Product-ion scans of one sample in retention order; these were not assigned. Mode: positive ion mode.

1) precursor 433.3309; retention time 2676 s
# m/z, relative abundance (%)
99.1078, 15.22
127.0820, 60.06
141.0875, 65.92
148.9987, 7.37
167.0720, 1.17
265.2202, 1.34
275.1371, 78.52
279.3165, 1.09
288.0829, 4.79
289.1205, 100.00
293.1385, 22.09
307.2352, 22.36
321.1165, 2.98
322.9704, 1.24
335.3340, 1.83
363.4055, 1.67
377.3790, 1.94
397.3999, 1.84
415.3877, 7.97
416.2875, 1.94

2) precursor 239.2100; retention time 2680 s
# m/z, relative abundance (%)
124.1049, 16.00
125.1010, 5.98
126.1700, 1.16
127.1213, 1.34
133.0402, 3.11
137.1446, 1.15
138.0943, 12.85
139.0923, 10.25
140.0954, 5.31
141.1519, 1.16
142.1374, 1.56
151.0846, 1.01
164.1168, 8.76
164.9775, 2.08
166.1826, 9.30
177.1656, 1.12
178.1604, 3.44
179.1209, 3.83
180.0862, 1.19
181.1906, 3.67
182.1627, 35.25
182.9998, 1.50
193.1874, 1.30
196.1440, 14.17
197.0881, 3.85
203.1697, 2.51
211.1442, 1.27
220.1200, 1.34
221.1827, 100.00
222.1500, 34.06
222.9272, 1.54

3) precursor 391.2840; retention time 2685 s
# m/z, relative abundance (%)
71.0727, 13.66
113.0564, 35.28
148.9684, 100.00
166.9437, 18.88
191.1192, 1.15
251.0800, 3.03
261.0870, 15.66
279.0923, 96.14
279.9192, 2.35
333.3692, 1.46
335.3023, 1.83
373.2456, 10.22

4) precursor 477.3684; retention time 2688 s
# m/z, relative abundance (%)
119.0218, 3.00
137.1385, 4.10
151.1407, 2.66
206.8828, 2.93
220.2387, 4.57
255.1110, 3.09
265.0272, 2.98
293.3102, 2.55
295.2967, 3.18
297.3511, 2.43
327.7473, 2.79
331.3162, 2.97
336.8788, 3.12
349.3361, 3.09
359.4307, 2.38
377.1119, 2.97
381.4385, 3.13
389.3059, 2.52
390.1982, 2.41
393.2201, 7.30
403.2337, 4.15
413.4444, 2.90
416.9944, 12.57
419.4181, 19.03
420.1916, 3.51
421.3559, 17.44
433.4608, 5.43
434.9203, 3.52
435.6833, 3.33
441.5159, 13.29
445.4845, 2.62
458.4104, 5.36
459.4335, 100.00
460.3707, 46.95
461.2254, 3.46
468.7320, 8.03

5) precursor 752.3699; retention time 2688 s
# m/z, relative abundance (%)
106.8835, 6.21
106.9617, 5.29
123.8964, 5.39
141.0825, 4.07
184.0728, 100.00
198.9918, 4.49
227.1990, 12.73
287.7984, 4.55
318.2145, 4.32
369.4030, 3.70
627.7049, 4.81
709.4377, 4.55

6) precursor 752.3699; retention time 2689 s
# m/z, relative abundance (%)
184.1305, 71.02
309.2243, 8.11
380.3990, 15.29
390.3592, 12.38
409.2660, 9.18
429.4474, 8.27
441.3436, 17.85
442.3781, 26.54
516.5300, 9.45
541.3739, 10.47
552.2926, 13.64
562.4657, 8.13
569.4976, 24.27
611.5398, 43.35
613.0089, 14.67
634.6506, 14.43
635.5737, 8.53
636.5405, 12.94
637.6680, 14.46
638.6571, 10.73
654.6500, 19.31
664.2764, 8.97
672.9584, 17.07
682.5490, 8.09
692.0186, 13.22
692.6200, 20.91
693.4825, 33.46
694.6818, 18.26
696.6390, 10.54
709.5668, 20.43
710.4930, 15.40
716.5719, 33.87
717.6908, 13.42
721.0381, 8.61
734.6040, 100.00
735.5868, 39.88

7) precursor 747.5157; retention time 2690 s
# m/z, relative abundance (%)
184.0602, 61.63
185.0555, 18.83
311.3164, 42.94
339.3618, 56.53
443.1829, 8.35
459.3979, 11.89
491.5798, 9.50
543.4325, 9.82
545.5293, 8.70
547.4943, 18.17
548.5083, 6.39
575.6923, 13.61
578.3856, 6.17
585.3038, 11.67
606.5835, 14.27
617.6682, 6.62
649.8141, 14.67
655.5723, 7.04
660.9954, 11.02
662.2493, 6.93
663.3682, 17.08
671.6895, 7.39
672.7263, 13.13
684.4895, 9.61
687.6736, 21.88
688.7395, 58.12
689.7644, 13.49
701.7252, 14.91
703.5455, 6.56
704.3900, 10.78
705.1852, 7.55
711.5581, 25.78
729.0812, 13.12
729.6926, 100.00
730.7058, 65.39
738.9851, 14.51

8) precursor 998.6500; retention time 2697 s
# m/z, relative abundance (%)
233.9888, 4.89
277.2743, 4.27
383.2606, 4.34
492.4647, 8.47
493.5775, 13.94
494.5321, 9.64
548.5045, 12.10
550.5214, 5.55
588.2847, 4.00
631.7754, 4.14
642.2169, 5.64
673.6442, 7.50
684.7950, 5.13
700.6301, 4.41
725.8660, 3.99
757.6448, 5.38
791.7039, 5.17
794.7350, 9.32
815.4543, 5.66
818.8645, 9.38
836.6658, 10.00
844.6364, 6.38
849.4500, 4.64
878.7346, 6.52
881.9800, 4.38
882.6083, 5.44
890.3052, 4.40
893.4849, 7.08
898.5452, 4.10
913.2281, 11.59
922.4760, 5.61
924.4506, 4.68
962.4740, 4.18
968.9259, 8.89
980.7050, 100.00
981.6154, 21.92

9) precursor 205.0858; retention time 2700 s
# m/z, relative abundance (%)
72.0891, 1.54
100.1193, 2.94
104.0286, 4.49
108.1380, 2.01
114.1112, 1.39
115.1048, 1.33
121.1417, 6.23
130.1420, 20.01
131.1032, 1.46
134.1030, 9.00
144.9540, 7.18
147.0047, 9.38
149.0898, 41.89
160.9070, 1.96
162.1293, 2.12
163.0668, 15.97
164.1434, 12.32
169.1990, 9.01
177.1493, 6.40
185.2268, 5.30
187.1089, 42.43
188.1589, 100.00

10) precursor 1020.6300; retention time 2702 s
# m/z, relative abundance (%)
856.8152, 10.14
857.6714, 53.75
858.6862, 100.00
859.6497, 20.73

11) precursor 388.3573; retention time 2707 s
# m/z, relative abundance (%)
139.0309, 1.85
163.1793, 1.90
173.1667, 1.40
175.0118, 1.76
201.1215, 1.36
205.2574, 2.42
207.2408, 1.75
217.2365, 2.45
218.2603, 1.75
225.0837, 2.16
228.0107, 1.50
246.2625, 1.83
255.1928, 1.77
262.1855, 4.33
283.2136, 2.24
302.9586, 3.69
311.1486, 1.39
312.1320, 2.75
313.0522, 1.48
317.2306, 2.45
324.3270, 16.37
325.2297, 5.08
327.3517, 1.70
328.0665, 2.55
328.9401, 3.20
331.1914, 1.76
332.2318, 4.72
340.2876, 1.34
342.3556, 1.79
344.1241, 2.65
352.3886, 5.11
353.1922, 3.82
355.3436, 1.44
370.2835, 14.63
371.2421, 100.00
372.3362, 3.85

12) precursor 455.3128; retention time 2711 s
# m/z, relative abundance (%)
154.9391, 4.15
175.0067, 35.94
207.1137, 4.30
211.2566, 4.45
217.1125, 8.82
231.1765, 5.64
245.2360, 5.12
315.2085, 49.90
329.2384, 27.92
339.1418, 4.22
343.4012, 4.81
355.0770, 7.88
371.2260, 15.09
381.3007, 5.04
385.3449, 4.44
391.9077, 5.52
394.4157, 8.23
395.3810, 13.13
397.2568, 13.17
398.6874, 5.20
399.4324, 8.24
413.4270, 17.11
419.4215, 8.41
424.7441, 6.25
436.5329, 23.16
437.3227, 100.00
438.4106, 33.75
447.2834, 10.17

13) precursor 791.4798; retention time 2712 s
# m/z, relative abundance (%)
435.1992, 99.26
436.2538, 21.06
453.2203, 13.53
454.1924, 3.77
463.2530, 100.00
464.2343, 26.46
481.3248, 12.67
605.7292, 3.28
606.6439, 47.27
731.3477, 2.68
772.8741, 2.57
773.6184, 15.09
774.5941, 8.33

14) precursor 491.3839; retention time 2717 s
# m/z, relative abundance (%)
123.1483, 2.85
193.2440, 1.77
271.1193, 1.85
283.0851, 2.26
287.2281, 1.87
295.1815, 1.70
311.2606, 2.05
321.4003, 1.67
328.0351, 1.62
333.2861, 1.70
359.3417, 2.11
361.4292, 2.73
371.1801, 2.99
377.3690, 2.01
389.2007, 1.97
393.4015, 2.14
401.1902, 1.93
403.2688, 2.60
406.0489, 3.16
407.4370, 2.75
415.4271, 4.35
417.4642, 10.02
429.3257, 1.68
431.4365, 15.69
433.4607, 9.31
435.2794, 5.45
436.3599, 2.86
445.4889, 4.69
446.3983, 3.07
449.5293, 2.70
450.6982, 2.17
455.3465, 5.66
461.4217, 1.92
473.4394, 100.00
474.4131, 9.77
482.9624, 3.21

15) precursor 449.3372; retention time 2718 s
# m/z, relative abundance (%)
109.0945, 5.39
151.0574, 3.42
163.1981, 2.03
165.1681, 4.56
175.1759, 1.73
191.2139, 3.71
207.2500, 3.02
267.2270, 3.17
277.3365, 1.63
291.2487, 3.63
293.2766, 3.31
307.3440, 2.65
309.2731, 1.66
323.2524, 3.21
337.2699, 1.91
343.2067, 2.18
349.3786, 3.36
351.3999, 3.06
361.3837, 2.63
363.4256, 2.58
365.2334, 3.57
375.3173, 5.70
378.3331, 1.63
389.4675, 6.16
390.3729, 2.18
391.4392, 8.07
407.1493, 2.32
408.1701, 2.41
413.3972, 7.69
414.3456, 1.77
419.4891, 2.98
421.3360, 2.01
428.2533, 2.35
431.4568, 100.00
432.3309, 10.06
433.3019, 5.56

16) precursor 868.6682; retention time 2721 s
# m/z, relative abundance (%)
227.1357, 75.10
255.1784, 100.00
256.2652, 3.10
271.2126, 3.12
299.2559, 3.76
303.0403, 2.85
315.2955, 1.31
339.3381, 1.35
343.2755, 1.90
359.2338, 2.69
387.3484, 3.53
446.4833, 2.29
487.4244, 1.59
488.2641, 1.50
512.1919, 1.50
513.3691, 1.06
584.0447, 1.32
585.3099, 1.12
661.6758, 2.46
683.7327, 2.21
781.7627, 1.91
783.5149, 5.89
784.5171, 1.42
808.5990, 6.04
809.6208, 1.97
810.5995, 3.33
811.4594, 1.07
832.8154, 1.11
833.6023, 1.04
850.6174, 8.47
851.8090, 9.11

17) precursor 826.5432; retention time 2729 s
# m/z, relative abundance (%)
184.0259, 77.91
313.3314, 7.14
409.1899, 4.83
463.4430, 6.48
471.2258, 9.23
473.2795, 10.81
485.3112, 6.60
497.3249, 6.78
514.2650, 5.58
525.2373, 8.07
544.3290, 5.82
570.5967, 7.30
576.4346, 4.88
641.6279, 28.68
657.4445, 4.87
681.5200, 6.01
692.2878, 5.20
698.4945, 9.69
700.3625, 7.72
705.7229, 6.63
725.4614, 24.02
726.4678, 7.26
739.3832, 25.51
741.5258, 45.09
742.5175, 10.32
752.4923, 14.06
755.4948, 7.37
766.7549, 21.21
767.5133, 35.38
768.8278, 21.32
784.6133, 10.81
788.3248, 10.19
796.3392, 6.13
799.4310, 5.03
808.5636, 100.00
809.3138, 39.04

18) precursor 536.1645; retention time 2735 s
# m/z, relative abundance (%)
149.0446, 51.66
167.0552, 19.38
221.0841, 10.78
223.0632, 9.30
225.0424, 4.64
239.0949, 6.46
281.0507, 57.32
283.0302, 1.21
299.0612, 100.00
326.9650, 2.89
341.0169, 6.71
344.9760, 26.03
355.0694, 2.48
358.8445, 1.01
359.0280, 15.72
399.0042, 1.17
415.0359, 37.67
417.8571, 3.41
476.8706, 2.56
503.1064, 1.28

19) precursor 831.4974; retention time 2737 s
# m/z, relative abundance (%)
203.1158, 1.41
265.0521, 2.44
283.0270, 100.00
441.3911, 1.13
549.5111, 38.31
571.5366, 34.86
577.5493, 1.19
589.6379, 6.93
621.3781, 1.59
646.6626, 1.43
813.6957, 5.58

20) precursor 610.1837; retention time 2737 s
# m/z, relative abundance (%)
91.0572, 1.82
149.0446, 44.58
167.0551, 14.77
209.0124, 1.01
221.0839, 49.00
225.0427, 6.97
239.0944, 25.76
266.9984, 5.21
268.9775, 4.32
281.0504, 26.25
285.0091, 100.00
299.0611, 44.14
311.2951, 1.70
326.9656, 2.34
339.0410, 1.50
344.9759, 15.44
353.3987, 1.47
355.0694, 75.54
359.0285, 2.99
400.9840, 19.23
415.0374, 5.94
418.9945, 17.79

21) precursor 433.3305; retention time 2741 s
# m/z, relative abundance (%)
85.0916, 22.25
99.0947, 14.86
127.0888, 51.81
141.1041, 59.67
149.0125, 16.92
177.1886, 1.24
195.1586, 7.36
239.2902, 1.23
275.0749, 100.00
275.8912, 3.01
279.3156, 1.08
289.1110, 86.82
289.7852, 2.97
293.1630, 18.90
307.2047, 19.23
320.8984, 2.98
322.9581, 2.35
373.4068, 1.24
415.3612, 11.48
416.3938, 2.29

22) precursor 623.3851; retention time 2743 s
# m/z, relative abundance (%)
399.1349, 8.32
455.1971, 60.30
511.2600, 100.00
567.3223, 23.32
623.3842, 2.29

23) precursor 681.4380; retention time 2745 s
# m/z, relative abundance (%)
184.1303, 1.92
324.3519, 2.61
363.3248, 1.76
388.4266, 2.91
397.2948, 1.35
427.3312, 2.64
459.3914, 1.59
487.3091, 1.29
494.4064, 1.57
519.3901, 1.82
547.5024, 2.04
549.5188, 1.31
557.5637, 1.96
560.3022, 2.20
561.7930, 3.01
569.5268, 100.00
570.4022, 6.11
583.7160, 2.09
593.5686, 2.20
594.5763, 1.56
596.4673, 4.24
603.5625, 2.00
604.7131, 2.73
605.6595, 3.03
616.4370, 1.41
621.1723, 3.55
623.6757, 6.90
624.8268, 2.36
625.4975, 4.80
635.4405, 1.30
636.4283, 1.37
637.6011, 1.43
645.5670, 6.11
646.4908, 1.34
663.3906, 26.25
664.5768, 9.07

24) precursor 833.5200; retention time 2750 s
# m/z, relative abundance (%)
95.0853, 1.78
109.1013, 1.28
110.1046, 1.05
149.0441, 1.01
184.0733, 1.88
203.0522, 1.65
265.0074, 3.06
283.0186, 100.00
284.0221, 34.03
285.0232, 23.43
355.0698, 1.58
356.0679, 1.60
549.4877, 5.19
550.4905, 6.97
551.4932, 23.13
573.4772, 2.43
591.4835, 1.11
746.4738, 1.49

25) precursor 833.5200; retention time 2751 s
# m/z, relative abundance (%)
265.0933, 3.66
281.3097, 4.61
282.2295, 2.78
282.9853, 100.00
283.9943, 31.79
285.0112, 29.54
355.1652, 7.72
429.0885, 1.97
504.4037, 3.01
549.6494, 6.84
550.8284, 12.23
551.6132, 28.12
571.6945, 9.61
572.5917, 9.99
573.5788, 38.92
577.4461, 5.47
579.3291, 2.38
590.5877, 4.78
591.5461, 7.25
648.7117, 5.43
693.6154, 2.51
705.5396, 2.26
717.8915, 1.95
739.7776, 3.49
745.5374, 6.05
746.6721, 4.95
748.6246, 5.73
759.5026, 3.14
774.6084, 4.50
776.0155, 2.31
790.9999, 2.21
791.6464, 2.22
797.6431, 3.59
801.7977, 2.64
815.5413, 20.97
816.7087, 5.35

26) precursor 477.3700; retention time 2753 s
# m/z, relative abundance (%)
125.1010, 2.24
137.1729, 2.38
193.1596, 2.32
211.2299, 3.16
235.1597, 2.50
277.2639, 2.34
295.2642, 2.51
333.3714, 2.21
357.2462, 2.77
361.1914, 2.38
363.3127, 3.27
365.3175, 6.60
377.3263, 2.82
389.3972, 4.42
393.2815, 2.65
401.4482, 2.37
403.3957, 3.06
404.3387, 6.00
405.4955, 3.99
415.3032, 2.76
417.3562, 5.81
419.1817, 13.43
420.2370, 5.01
421.3432, 7.06
431.4267, 6.35
433.4324, 3.54
434.2831, 2.57
435.4265, 3.27
436.3414, 2.24
441.3535, 8.62
442.1561, 3.04
459.4154, 100.00
460.3398, 52.39
461.3659, 3.78
468.0993, 2.56
469.2344, 3.31

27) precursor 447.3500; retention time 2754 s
# m/z, relative abundance (%)
85.1153, 17.42
99.1061, 6.95
111.0640, 1.10
126.9990, 1.64
141.1515, 32.10
141.8749, 1.77
149.0216, 6.16
167.0432, 10.33
181.0794, 1.98
195.2137, 1.33
247.2766, 1.28
287.1132, 1.07
289.1361, 36.16
293.2685, 2.03
307.2149, 100.00
308.2588, 1.12
321.3102, 1.58
343.1675, 1.54
349.3712, 1.18
363.4505, 1.73
373.3857, 1.01
387.3588, 1.92
389.4115, 2.46
391.4245, 3.27
429.4351, 21.45
431.0665, 29.49
431.8701, 1.08
439.0391, 2.43

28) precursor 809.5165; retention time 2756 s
# m/z, relative abundance (%)
106.8899, 4.32
131.0576, 3.00
139.9824, 3.88
146.9811, 16.30
159.1472, 3.25
184.0729, 100.00
185.0761, 12.08
211.0287, 2.89
376.7344, 3.60
442.0013, 3.11
541.4236, 19.49
549.7474, 3.47
665.4120, 6.60
735.4014, 3.62
772.2347, 3.87
775.5239, 3.42
777.8807, 3.23

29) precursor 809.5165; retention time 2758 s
# m/z, relative abundance (%)
184.0848, 20.89
427.7028, 3.00
445.2941, 10.33
452.1398, 3.28
453.2451, 6.23
455.1728, 3.81
471.3316, 10.69
475.3002, 4.99
479.3046, 3.79
481.3384, 15.00
483.2679, 11.77
501.4139, 6.66
527.3730, 3.44
549.6321, 4.67
623.5555, 4.29
624.5671, 19.21
626.7689, 11.97
649.6400, 3.20
667.6873, 3.26
668.7216, 6.34
677.6626, 5.48
697.1538, 4.27
711.7745, 6.31
724.5250, 100.00
725.5005, 3.46
730.9366, 5.56
735.5848, 12.34
749.6729, 14.73
750.6509, 41.72
751.7203, 12.76
763.7477, 4.63
766.8794, 7.32
773.6680, 4.55
774.6759, 5.35
791.7267, 42.09
792.6570, 9.27

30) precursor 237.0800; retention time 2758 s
# m/z, relative abundance (%)
116.9678, 80.81
134.9783, 10.45
152.9888, 2.93
195.0356, 100.00
237.0827, 7.34

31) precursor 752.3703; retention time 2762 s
# m/z, relative abundance (%)
184.0903, 100.00
184.9046, 8.17
227.2269, 12.37
363.3127, 27.42
390.4122, 33.30
391.3974, 8.25
425.4292, 7.28
468.9821, 7.66
495.9990, 7.72
497.2998, 5.25
589.7218, 6.38
593.5293, 6.44
610.6538, 5.38
611.7202, 24.85
628.8629, 5.63
631.1942, 5.49
640.8567, 6.47
643.9221, 5.11
644.6382, 5.41
654.6514, 19.71
660.7328, 5.99
665.4023, 23.12
666.7784, 5.80
675.4640, 12.93
691.7322, 11.71
692.7968, 17.46
693.7185, 45.48
694.5239, 15.42
695.5475, 7.85
699.5148, 11.77
709.5734, 11.98
716.7416, 13.21
717.6526, 5.73
727.0558, 6.54
734.4486, 43.51
735.7198, 25.27

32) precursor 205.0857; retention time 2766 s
# m/z, relative abundance (%)
119.1521, 7.68
120.0938, 2.36
135.0525, 1.13
137.0932, 5.81
143.1808, 11.38
144.9814, 13.81
146.0793, 6.00
147.0275, 5.58
149.1376, 74.56
159.0876, 2.18
163.1368, 13.90
164.0300, 8.74
187.1797, 69.29
188.2189, 100.00
188.9385, 6.61

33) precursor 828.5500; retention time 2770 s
# m/z, relative abundance (%)
184.2070, 13.23
435.4204, 5.78
450.4517, 11.27
487.2321, 6.06
546.5424, 6.45
547.6249, 8.10
549.5198, 8.09
588.8237, 6.76
605.8484, 5.48
621.5924, 5.23
643.6180, 58.59
644.5273, 11.30
657.8506, 5.37
686.5759, 6.54
687.6678, 14.01
697.6377, 7.03
698.6902, 13.56
705.5939, 5.46
708.5634, 9.87
716.4390, 5.89
728.6643, 9.51
731.5934, 6.80
734.6573, 5.39
741.6469, 14.25
743.6018, 6.16
752.6216, 6.21
760.9025, 9.86
768.4331, 8.94
769.5417, 16.91
770.7273, 23.63
785.4255, 6.32
792.6919, 9.10
794.8468, 14.60
796.5465, 9.00
810.6490, 100.00
811.6906, 56.84

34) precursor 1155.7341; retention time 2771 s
# m/z, relative abundance (%)
301.2790, 7.91
383.3234, 12.24
436.3065, 15.59
509.1792, 11.99
659.5358, 16.17
670.4052, 14.05
697.5946, 12.17
855.4425, 25.37
864.8761, 14.17
895.8997, 13.24
929.5311, 20.24
934.3060, 17.76
972.9437, 26.22
994.9036, 16.70
1009.9474, 10.73
1024.8785, 30.64
1038.0380, 20.25
1041.7924, 11.26
1048.4460, 12.77
1055.3224, 4.00
1069.5869, 20.81
1070.9558, 29.86
1078.6519, 30.76
1109.7772, 17.93
1111.0408, 35.55
1111.6581, 16.74
1119.8586, 14.23
1137.9154, 100.00

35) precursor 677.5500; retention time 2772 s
# m/z, relative abundance (%)
104.1068, 1.13
124.9996, 2.53
184.0731, 100.00
185.0768, 27.42
186.0775, 12.87

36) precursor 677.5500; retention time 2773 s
# m/z, relative abundance (%)
184.0265, 100.00
185.0083, 30.96
186.0285, 13.98
658.6019, 1.96
659.5847, 14.58

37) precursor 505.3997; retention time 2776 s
# m/z, relative abundance (%)
149.0515, 2.09
221.1750, 4.13
227.2016, 2.26
235.2657, 2.17
251.2844, 3.61
281.1172, 5.26
282.1858, 2.24
283.0747, 3.22
285.2299, 5.72
301.2226, 2.75
307.0942, 2.59
319.2770, 3.12
321.3767, 4.74
325.2720, 2.07
339.8106, 2.18
347.3324, 2.57
349.3562, 2.20
351.2968, 2.88
375.3621, 3.03
415.8042, 2.98
417.2921, 9.33
427.3608, 3.77
431.3842, 2.41
445.4424, 18.32
447.3336, 6.46
449.4376, 12.39
458.9015, 3.99
461.1780, 2.89
463.4092, 4.57
469.4927, 12.46
470.4261, 3.81
473.3810, 3.33
477.4558, 10.37
487.4680, 100.00
488.3555, 11.65
496.9917, 15.59

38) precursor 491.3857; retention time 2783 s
# m/z, relative abundance (%)
109.1153, 5.33
123.0922, 6.26
125.0321, 4.39
151.0853, 4.87
175.1358, 1.84
179.1874, 2.10
205.1923, 2.84
219.1090, 1.97
239.1944, 1.60
261.1887, 1.69
269.1674, 1.76
271.1902, 1.58
289.2678, 1.65
335.3806, 1.86
351.4048, 2.55
359.3508, 2.17
361.3184, 2.10
375.2965, 1.86
389.4346, 2.09
392.2852, 1.90
393.3370, 1.89
403.1273, 3.27
405.4257, 1.58
407.2997, 3.73
417.4906, 2.82
431.3681, 19.49
433.2924, 7.84
435.2215, 17.05
445.4782, 5.60
447.4698, 2.39
449.6672, 4.20
455.5136, 9.10
463.4229, 2.11
473.4395, 100.00
474.4638, 9.14
482.9417, 8.90

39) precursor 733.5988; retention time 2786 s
# m/z, relative abundance (%)
183.9681, 100.00
184.8922, 12.61
435.2043, 7.49
455.3949, 14.37
484.3521, 9.19
495.2281, 54.54
496.2647, 8.67
523.4048, 10.16
547.4253, 7.99
548.6078, 50.98
550.4465, 9.36
576.1376, 10.01
587.1956, 6.50
591.4958, 5.87
592.5875, 38.09
593.5626, 8.48
630.9088, 6.58
635.6389, 7.95
636.6055, 12.56
656.7183, 7.18
657.4250, 22.42
660.3107, 7.30
672.6337, 6.17
673.6908, 5.65
674.6267, 16.28
675.5790, 26.25
677.5498, 7.18
689.4257, 7.93
697.6460, 41.19
698.6617, 35.01
699.4708, 6.73
714.9097, 15.61
715.6608, 60.74
716.5223, 46.34
717.5262, 12.33
724.6216, 12.22

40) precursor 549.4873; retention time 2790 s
# m/z, relative abundance (%)
121.0442, 1.38
123.0229, 1.44
135.0508, 1.73
137.0903, 1.76
149.0749, 1.46
219.1197, 3.09
237.1966, 11.40
239.1743, 6.02
293.2448, 1.06
313.3144, 1.78
437.2250, 7.71
475.4777, 1.92
493.3440, 100.00
494.2477, 2.48
531.5074, 4.97
540.9594, 1.84

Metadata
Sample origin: Homo sapiens
Mass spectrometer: LTQ Orbitrap Velos
Preparation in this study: MPLEx chloroform/methanol extraction; lipid (organic) phase analysed by LC-MS/MS on LTQ Orbitrap Velos, positive mode, HSS T3 column.
Material: primary human airway epithelial cells
Treatment: icMERS-CoV infection
Time: 0 h
Extract: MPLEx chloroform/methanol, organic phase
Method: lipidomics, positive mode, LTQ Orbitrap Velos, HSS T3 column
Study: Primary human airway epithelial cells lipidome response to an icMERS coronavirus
